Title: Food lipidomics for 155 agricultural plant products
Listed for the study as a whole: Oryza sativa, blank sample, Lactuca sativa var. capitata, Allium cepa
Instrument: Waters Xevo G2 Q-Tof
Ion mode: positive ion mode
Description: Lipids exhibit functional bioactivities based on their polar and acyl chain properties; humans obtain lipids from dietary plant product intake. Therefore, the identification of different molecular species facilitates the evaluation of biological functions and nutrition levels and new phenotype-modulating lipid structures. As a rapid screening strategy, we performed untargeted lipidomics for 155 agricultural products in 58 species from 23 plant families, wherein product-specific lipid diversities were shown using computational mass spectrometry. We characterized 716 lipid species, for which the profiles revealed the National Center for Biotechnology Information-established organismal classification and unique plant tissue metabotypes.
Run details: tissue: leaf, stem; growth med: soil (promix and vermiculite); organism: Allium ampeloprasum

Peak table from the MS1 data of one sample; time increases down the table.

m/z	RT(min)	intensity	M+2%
1052.5648	1.43	1.1e3	-
383.2492	1.43	3.4e2	-
190.9585	1.44	7.0e2	-
113.0439	1.44	4.0e2	-
146.9804	1.44	5.7e2	-
916.5091	1.45	3.9e2	-
146.9833	1.46	3.8e2	-
335.2580	1.46	2.7e2	-
599.3824	1.46	3.7e2	-
182.9818	1.46	2.7e2	-
533.3402	1.47	4.6e2	-
599.4159	1.47	3.0e2	-
854.5042	1.47	7.1e2	-
188.9595	1.47	6.6e2	-
267.0009	1.47	5.4e2	-
536.9110	1.48	4.6e2	-
916.4679	1.48	3.1e2	-
916.5028	1.50	4.3e2	-
618.4192	1.50	3.4e2	-
190.9575	1.50	9.8e2	-
383.2473	1.50	3.5e2	-
616.4051	1.50	2.9e2	-
854.5227	1.50	1.1e3	-
533.3530	1.50	3.2e2	-
181.1236	1.50	3.2e2	-
859.4705	1.50	2.7e2	-
298.2720	1.51	1.1e3	-
280.2626	1.51	8.1e2	-
855.5409	1.51	4.1e2	-
518.3265	1.51	2.8e2	-
904.5190	1.51	3.5e2	-
391.2585	1.51	2.7e2	-
584.4232	1.51	2.7e2	-
617.4198	1.52	3.9e2	-
537.2972	1.52	6.0e2	-
330.9396	1.52	3.3e2	-
147.9320	1.53	1.1e3	-
855.5140	1.53	6.5e2	-
221.1558	1.53	5.3e2	-
616.4157	1.53	4.9e2	-
391.2754	1.53	3.0e2	-
534.9160	1.54	5.6e2	-
854.4955	1.54	5.1e2	-
144.9818	1.54	4.8e2	-
532.3521	1.54	3.9e2	-
343.2214	1.54	3.8e2	-
111.0901	1.54	3.7e2	-
129.1012	1.54	3.7e2	-
139.0493	1.57	2.8e2	-
599.4133	1.58	4.3e2	-
207.1564	1.58	2.7e2	-
583.4078	1.59	1.3e3	-
522.3269	1.59	9.3e2	-
184.0721	1.59	3.4e2	-
602.4177	1.59	2.7e2	-
603.4319	1.60	4.3e2	-
298.2752	1.62	7.2e2	-
267.1852	1.62	3.9e2	-
361.2152	1.62	3.8e2	-
902.5108	1.62	3.5e2	-
329.1626	1.63	1.1e3	-
602.4287	1.63	3.8e2	-
776.4675	1.63	3.6e2	-
181.1253	1.63	2.9e2	-
170.1292	1.64	6.7e2	-
129.1003	1.64	3.7e2	-
330.9473	1.64	3.4e2	-
113.0391	1.64	3.3e2	-
188.9608	1.65	7.7e2	-
190.9588	1.65	6.4e2	-
131.0542	1.66	3.1e2	-
522.3593	1.66	5.1e2	-
241.2000	1.66	5.0e2	-
342.2990	1.67	8.6e2	-
318.2915	1.67	4.7e2	-
853.5143	1.67	4.0e2	-
655.4176	1.67	3.6e2	-
337.1894	1.67	3.2e2	-
221.1536	1.68	4.0e2	-
617.4253	1.68	2.9e2	-
318.2973	1.69	4.7e2	-
600.4041	1.69	3.0e2	-
599.4141	1.70	4.8e2	-
854.5218	1.70	6.7e2	-
302.3011	1.71	1.2e3	-
583.4160	1.71	9.0e2	-
149.9323	1.71	8.9e2	-
848.4997	1.71	4.5e2	-
619.4279	1.71	6.0e2	-
171.1499	1.71	3.4e2	-
326.3745	1.72	5.7e2	-
228.2315	1.72	5.5e2	-
410.2683	1.72	4.4e2	-
316.2893	1.72	4.3e2	-
170.1262	1.72	4.1e2	-
479.2979	1.72	3.6e2	-
190.9563	1.72	6.2e2	-
171.1463	1.72	5.8e2	-
602.4408	1.72	3.9e2	-
113.0430	1.72	3.4e2	-
149.0220	1.73	4.5e2	-
314.9503	1.73	4.4e2	-
718.4584	1.73	3.1e2	-
538.3492	1.73	7.2e2	-
672.4336	1.73	4.1e2	-
298.2097	1.73	3.6e2	-
556.4313	1.74	5.5e2	-
720.4685	1.74	2.9e2	-
266.9956	1.74	7.2e2	-
326.3768	1.74	6.5e2	-
859.4811	1.74	3.2e2	-
602.4123	1.75	8.6e2	-
617.4172	1.75	4.2e2	-
615.4123	1.75	3.7e2	-
197.0021	1.75	3.0e2	-
129.1036	1.75	2.9e2	-
1016.5516	1.75	2.7e2	-
584.4038	1.75	3.2e2	-
599.3936	1.75	2.7e2	-
838.5301	1.75	8.3e2	-
855.5259	1.75	5.2e2	-
1355.4150	1.75	4.2e2	-
367.2614	1.76	1.2e3	-
349.2505	1.76	9.7e2	-
1016.8073	1.76	8.5e2	-
845.4967	1.76	6.6e2	-
848.5028	1.76	5.3e2	-
840.5346	1.76	5.2e2	-
843.4905	1.76	4.3e2	-
759.4660	1.76	2.7e2	-
275.1671	1.76	5.1e2	-
848.5249	1.76	4.6e2	-
843.4750	1.76	4.4e2	-
600.4153	1.76	3.0e2	-
856.5429	1.76	3.0e2	-
620.4270	1.77	6.6e2	-
603.4124	1.77	6.1e2	-
174.1246	1.77	4.7e2	-
190.9607	1.78	6.0e2	-
574.3654	1.78	5.6e2	-
547.3437	1.78	5.0e2	-
532.3571	1.78	4.9e2	-
584.4156	1.78	4.2e2	-
1356.0744	1.78	4.1e2	-
804.5090	1.78	3.8e2	-
547.3721	1.78	3.8e2	-
672.4258	1.78	3.3e2	-
743.4772	1.79	1.3e3	-
518.3374	1.79	1.2e3	-
146.9812	1.79	3.6e2	-
917.5343	1.79	3.5e2	-
519.3489	1.79	3.3e2	-
748.4021	1.79	3.1e2	-
707.4294	1.79	2.8e2	-
520.3472	1.81	1.2e3	-
545.3814	1.81	8.7e2	-
840.5518	1.81	6.7e2	-
748.4480	1.81	6.4e2	-
149.0245	1.81	5.7e2	-
603.3892	1.81	4.4e2	-
672.4135	1.81	2.9e2	-
744.4725	1.82	4.3e2	-
318.3000	1.82	3.8e2	-
585.4226	1.83	5.3e2	-
398.2921	1.83	4.4e2	-
852.5260	1.83	4.0e2	-
838.5073	1.83	3.6e2	-
199.1739	1.83	3.1e2	-
599.4064	1.83	2.9e2	-
746.4174	1.83	8.0e2	-
707.4081	1.83	3.8e2	-
752.4225	1.83	3.0e2	-
614.2421	1.83	2.7e2	-
267.0002	1.84	5.5e2	-
673.4247	1.84	3.2e2	-
617.4298	1.84	3.2e2	-
747.4130	1.84	1.3e3	-
583.4120	1.84	6.7e2	-
585.4366	1.84	4.5e2	-
718.3845	1.84	2.9e2	-
139.0427	1.84	2.7e2	-
758.4615	1.84	2.6e2	-
616.2471	1.85	3.1e2	-
730.4587	1.85	3.0e2	-
754.4634	1.85	3.9e2	-
702.4451	1.85	3.5e2	-
113.0436	1.86	2.9e2	-
279.1599	1.86	2.8e2	-
391.2770	1.86	2.7e2	-
170.1293	1.86	7.2e2	-
543.3706	1.86	6.8e2	-
424.3601	1.86	2.8e2	-
1012.5484	1.87	1.4e3	-
746.4074	1.87	9.2e2	-
633.4077	1.87	5.8e2	-
856.5339	1.87	3.7e2	-
836.5072	1.87	1.4e3	-
838.5378	1.87	9.5e2	-
615.4063	1.87	6.5e2	-
853.4888	1.87	2.8e2	-
